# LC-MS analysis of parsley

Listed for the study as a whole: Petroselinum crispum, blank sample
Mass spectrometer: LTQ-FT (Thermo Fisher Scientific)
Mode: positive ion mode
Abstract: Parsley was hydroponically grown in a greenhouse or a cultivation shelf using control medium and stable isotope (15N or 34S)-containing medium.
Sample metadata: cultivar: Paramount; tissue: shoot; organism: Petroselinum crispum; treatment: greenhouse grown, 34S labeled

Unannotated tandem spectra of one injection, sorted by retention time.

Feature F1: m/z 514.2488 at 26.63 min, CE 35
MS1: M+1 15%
peak_list:
- [166.883, 36]
- [207.053, 13]
- [255.023, 13]
- [352.102, 100]
- [385.248, 19]
- [394.303, 13]
- [425.191, 13]
- [451.280, 15]
- [496.223, 52]
- [497.165, 34]

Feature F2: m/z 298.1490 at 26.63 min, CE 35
peak_list:
- [100.868, 23]
- [118.910, 90]
- [124.094, 11]
- [136.047, 34]
- [166.091, 26]
- [180.038, 32]
- [263.202, 100]
- [280.001, 49]
- [280.945, 57]
- [289.272, 10]

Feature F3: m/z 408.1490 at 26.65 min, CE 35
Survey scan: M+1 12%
peak_list:
- [211.005, 100]

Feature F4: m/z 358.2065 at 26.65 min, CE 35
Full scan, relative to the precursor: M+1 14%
peak_list:
- [150.989, 100]
- [313.173, 7]
- [339.765, 3]

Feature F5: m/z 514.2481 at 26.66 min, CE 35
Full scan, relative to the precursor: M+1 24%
peak_list:
- [173.074, 18]
- [334.213, 22]
- [338.133, 25]
- [345.879, 16]
- [351.938, 48]
- [478.128, 29]
- [484.203, 46]
- [496.116, 100]
- [497.275, 14]
- [505.264, 43]

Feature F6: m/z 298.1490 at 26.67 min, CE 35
peak_list:
- [100.946, 19]
- [118.920, 73]
- [135.970, 21]
- [166.036, 43]
- [179.929, 47]
- [253.083, 9]
- [263.203, 100]
- [280.312, 70]
- [281.058, 48]
- [289.284, 11]

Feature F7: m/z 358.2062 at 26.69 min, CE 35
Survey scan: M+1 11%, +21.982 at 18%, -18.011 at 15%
peak_list:
- [132.965, 4]
- [150.976, 100]
- [196.190, 3]
- [286.330, 3]
- [312.883, 15]
- [339.882, 7]

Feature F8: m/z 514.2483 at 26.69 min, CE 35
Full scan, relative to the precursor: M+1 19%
peak_list:
- [154.959, 13]
- [166.041, 27]
- [346.659, 13]
- [352.189, 100]
- [381.855, 17]
- [385.134, 12]
- [454.143, 17]
- [461.247, 21]
- [478.197, 21]
- [496.050, 53]

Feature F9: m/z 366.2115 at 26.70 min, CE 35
peak_list:
- [186.100, 16]
- [187.146, 11]
- [204.069, 97]
- [221.932, 16]
- [236.151, 100]
- [261.146, 10]
- [307.059, 11]
- [320.177, 14]
- [348.144, 53]
- [357.425, 26]

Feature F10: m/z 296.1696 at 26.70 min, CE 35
peak_list:
- [134.110, 12]
- [250.068, 36]
- [251.037, 33]
- [251.868, 9]
- [260.131, 27]
- [260.988, 7]
- [268.119, 7]
- [278.080, 100]
- [278.942, 42]
- [287.005, 21]

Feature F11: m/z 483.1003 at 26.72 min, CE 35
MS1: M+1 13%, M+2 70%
peak_list:
- [354.053, 100]
- [465.133, 8]

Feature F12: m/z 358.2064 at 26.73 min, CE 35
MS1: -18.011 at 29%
peak_list:
- [150.989, 100]
- [196.213, 6]
- [298.349, 5]
- [312.827, 23]
- [339.873, 4]

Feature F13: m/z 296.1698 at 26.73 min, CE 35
peak_list:
- [236.941, 14]
- [250.059, 17]
- [251.113, 28]
- [260.243, 20]
- [261.157, 12]
- [268.207, 11]
- [272.861, 12]
- [278.209, 100]
- [279.128, 22]
- [286.938, 7]

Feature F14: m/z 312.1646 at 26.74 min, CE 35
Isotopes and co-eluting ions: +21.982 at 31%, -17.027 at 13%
peak_list:
- [132.977, 4]
- [150.066, 5]
- [265.981, 5]
- [267.129, 4]
- [275.893, 4]
- [277.040, 9]
- [284.204, 4]
- [294.014, 100]
- [294.988, 9]
- [302.881, 9]

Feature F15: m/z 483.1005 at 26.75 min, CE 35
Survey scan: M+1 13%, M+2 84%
peak_list:
- [354.123, 100]
- [465.129, 8]

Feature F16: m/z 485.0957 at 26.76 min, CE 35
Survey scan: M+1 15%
peak_list:
- [356.040, 100]
- [467.189, 8]

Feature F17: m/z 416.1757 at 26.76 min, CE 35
peak_list:
- [147.963, 15]
- [152.049, 36]
- [162.812, 5]
- [253.953, 100]
- [319.934, 8]
- [320.852, 34]
- [338.190, 7]
- [338.812, 64]
- [353.181, 6]
- [398.117, 11]

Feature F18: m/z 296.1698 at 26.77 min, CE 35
peak_list:
- [216.136, 9]
- [235.959, 8]
- [249.948, 18]
- [251.106, 28]
- [252.206, 9]
- [260.133, 21]
- [261.031, 21]
- [264.165, 8]
- [278.149, 100]
- [279.148, 35]

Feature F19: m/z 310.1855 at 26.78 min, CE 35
peak_list:
- [146.046, 19]
- [163.955, 15]
- [181.008, 43]
- [213.070, 9]
- [235.103, 10]
- [250.872, 14]
- [264.052, 14]
- [273.949, 5]
- [292.059, 100]
- [293.081, 16]

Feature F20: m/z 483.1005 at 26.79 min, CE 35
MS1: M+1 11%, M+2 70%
peak_list:
- [336.974, 3]
- [354.041, 100]
- [465.160, 8]

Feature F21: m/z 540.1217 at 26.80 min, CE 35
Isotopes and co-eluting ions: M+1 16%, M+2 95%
peak_list:
- [307.983, 10]
- [319.100, 5]
- [336.042, 100]
- [411.060, 72]
- [522.235, 11]

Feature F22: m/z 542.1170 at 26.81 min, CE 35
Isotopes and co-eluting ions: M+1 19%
peak_list:
- [233.027, 6]
- [310.017, 10]
- [321.164, 5]
- [336.042, 6]
- [337.909, 100]
- [411.027, 4]
- [412.200, 14]
- [413.074, 73]
- [524.224, 12]

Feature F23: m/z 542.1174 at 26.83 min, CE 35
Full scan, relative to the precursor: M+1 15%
peak_list:
- [233.009, 6]
- [310.037, 10]
- [321.116, 4]
- [335.998, 9]
- [337.024, 13]
- [338.032, 100]
- [411.016, 6]
- [412.122, 17]
- [413.106, 73]
- [524.158, 11]

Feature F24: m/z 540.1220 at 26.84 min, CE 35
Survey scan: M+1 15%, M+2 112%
peak_list:
- [308.018, 11]
- [319.036, 4]
- [335.998, 100]
- [410.979, 73]
- [522.147, 11]

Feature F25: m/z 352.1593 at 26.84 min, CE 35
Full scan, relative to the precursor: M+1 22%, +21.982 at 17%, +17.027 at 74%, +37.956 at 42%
peak_list:
- [147.006, 9]
- [155.132, 14]
- [172.975, 8]
- [190.112, 100]
- [229.082, 7]
- [250.253, 7]
- [306.064, 8]
- [321.056, 17]
- [334.242, 12]
- [342.942, 12]

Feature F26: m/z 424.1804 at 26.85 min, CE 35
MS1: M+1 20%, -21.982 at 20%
peak_list:
- [210.870, 11]
- [212.988, 20]
- [227.057, 100]
- [262.024, 44]
- [310.167, 14]
- [359.719, 14]
- [388.271, 9]
- [405.180, 11]
- [406.220, 23]
- [407.197, 15]

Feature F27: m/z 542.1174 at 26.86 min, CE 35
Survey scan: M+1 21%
peak_list:
- [233.108, 7]
- [310.081, 11]
- [321.108, 5]
- [336.046, 10]
- [337.281, 20]
- [338.058, 100]
- [411.202, 5]
- [412.371, 21]
- [413.180, 69]
- [524.200, 13]

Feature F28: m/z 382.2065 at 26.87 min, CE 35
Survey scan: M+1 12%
peak_list:
- [149.100, 28]
- [166.923, 100]
- [169.034, 13]
- [203.137, 12]
- [214.035, 27]
- [220.042, 48]
- [293.125, 37]
- [311.006, 18]
- [346.738, 49]
- [364.265, 32]

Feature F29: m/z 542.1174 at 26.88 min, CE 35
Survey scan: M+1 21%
peak_list:
- [233.013, 5]
- [309.973, 9]
- [321.082, 4]
- [338.025, 100]
- [339.089, 22]
- [413.073, 89]
- [414.129, 19]
- [524.174, 10]
- [525.242, 4]

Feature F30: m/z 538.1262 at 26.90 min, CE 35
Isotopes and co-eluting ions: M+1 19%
peak_list:
- [231.069, 6]
- [306.104, 11]
- [317.034, 5]
- [334.013, 100]
- [409.000, 73]
- [520.161, 14]
